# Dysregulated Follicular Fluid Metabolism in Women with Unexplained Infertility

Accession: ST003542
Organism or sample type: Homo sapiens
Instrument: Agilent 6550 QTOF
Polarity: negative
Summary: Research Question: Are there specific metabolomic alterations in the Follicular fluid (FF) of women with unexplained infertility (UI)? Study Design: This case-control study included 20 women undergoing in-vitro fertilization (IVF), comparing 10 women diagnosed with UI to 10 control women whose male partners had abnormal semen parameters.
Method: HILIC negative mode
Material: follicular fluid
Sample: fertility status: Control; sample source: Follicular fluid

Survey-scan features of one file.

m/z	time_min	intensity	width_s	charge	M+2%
264.9875	21.53	1.1e3	25	-	-
693.0032	21.53	9.6e2	57	-	-
502.9959	21.53	9.4e2	73	-	-
913.0230	21.53	9.4e2	55	-	-
226.9908	21.53	9.4e2	28	-	-
825.0143	21.53	9.3e2	64	-	-
310.9865	21.53	9.2e2	50	-	-
711.0107	21.53	8.8e2	15	-	-
598.9984	21.53	8.6e2	33	-	-
831.0129	21.53	8.3e2	59	-	-
366.9910	21.53	8.3e2	28	-	-
506.9975	21.53	8.2e2	56	-	-
438.9989	21.53	7.9e2	15	-	-
413.1248	21.58	1.5e3	59	-	-
171.0049	21.58	1.2e3	11	-	-
182.9845	21.58	1.1e3	38	-	-
572.9984	21.58	1.1e3	87	-	-
689.0060	21.58	9.9e2	30	-	-
457.1025	21.58	9.7e2	24	-	-
933.0207	21.58	9.6e2	54	-	-
855.0093	21.58	9.1e2	30	-	-
607.0033	21.58	9.0e2	48	-	-
815.0141	21.58	8.7e2	71	-	-
330.9858	21.58	8.6e2	17	-	-
677.0044	21.58	7.0e2	24	-	-
455.1077	21.62	1.5e3	60	-	-
479.2737	21.62	1.1e3	11	-	-
215.0236	21.62	1.1e3	32	-	-
544.9931	21.62	1.1e3	78	-	-
401.1127	21.62	9.7e2	17	-	-
140.9896	21.62	8.3e2	23	-	-
537.2437	21.62	8.2e2	11	-	-
414.9909	21.62	8.1e2	33	-	-
609.0005	21.62	8.0e2	19	-	-
300.9887	21.62	7.5e2	31	-	-
596.9999	21.62	7.2e2	17	-	-
399.1097	21.65	1.9e3	54	-	-
279.1203	21.65	1.8e3	20	-	-
575.4257	21.65	1.0e3	17	-	-
831.0005	21.65	9.8e2	53	-	-
558.9927	21.65	9.2e2	62	-	-
735.0037	21.65	8.8e2	92	-	-
498.9963	21.65	8.7e2	48	-	-
767.0070	21.65	8.5e2	32	-	-
697.0079	21.65	8.5e2	29	-	-
494.9957	21.65	8.5e2	23	-	-
751.0079	21.65	8.2e2	46	-	-
186.9964	21.65	7.6e2	28	-	-
161.0058	21.72	1.9e3	14	-	-
178.9894	21.72	1.0e3	26	-	-
390.9879	21.72	7.4e2	19	-	-
633.0019	21.72	7.0e2	33	-	-
325.0073	21.76	1.8e3	40	-	-
429.0730	21.76	1.3e3	47	-	-
523.2354	21.76	1.2e3	12	-	-
387.0916	21.76	1.2e3	67	-	-
464.9897	21.76	1.0e3	22	-	-
352.9950	21.76	9.1e2	24	-	-
303.1920	21.76	9.0e2	17	-	-
795.0130	21.76	8.9e2	33	-	-
135.8910	21.76	8.5e2	40	-	-
501.0083	21.76	8.5e2	27	-	-
799.0090	21.81	9.4e2	43	-	-
729.0077	21.81	9.0e2	69	-	-
327.0068	21.81	8.5e2	20	-	-
446.9915	21.81	8.2e2	30	-	-
711.0007	21.81	8.0e2	38	-	-
502.2027	21.81	7.8e2	23	-	-
520.9885	21.81	7.1e2	13	-	-
723.0022	21.81	7.0e2	12	-	-
519.0029	21.81	6.7e2	19	-	-
144.9875	21.85	1.7e3	16	-	-
427.0770	21.85	1.5e3	66	-	-
413.0621	21.85	6.9e2	20	-	-
614.9952	21.85	6.5e2	56	-	-
602.4342	21.93	9.9e2	18	-	-
531.2303	21.93	8.9e2	11	-	-
889.0125	21.93	8.5e2	45	-	-
791.0085	21.93	8.2e2	57	-	-
576.4200	21.93	7.9e2	27	-	-
526.9973	21.93	6.9e2	29	-	-
691.4513	21.97	2.0e3	20	1	-
323.1607	21.97	1.7e3	40	-	-
307.1504	21.97	1.6e3	39	-	-
281.1355	21.97	1.6e3	42	-	-
171.0089	21.97	1.2e3	44	-	-
365.9847	21.97	8.6e2	10	-	-
348.9919	21.97	8.4e2	27	-	-
562.9945	21.97	8.4e2	21	-	-
724.9978	21.97	8.2e2	51	-	-
198.8343	21.98	1.3e3	10	-	-
437.0078	21.98	1.0e3	13	-	-
192.9910	21.98	9.1e2	14	-	-
573.0057	21.98	8.9e2	45	-	-
508.9930	21.98	8.6e2	26	-	-
415.1275	21.98	8.5e2	18	-	-
470.9989	21.98	7.9e2	21	-	-
210.9882	22.02	1.5e3	56	-	-
287.1146	22.02	1.4e3	21	-	-
662.4065	22.02	9.0e2	15	-	-
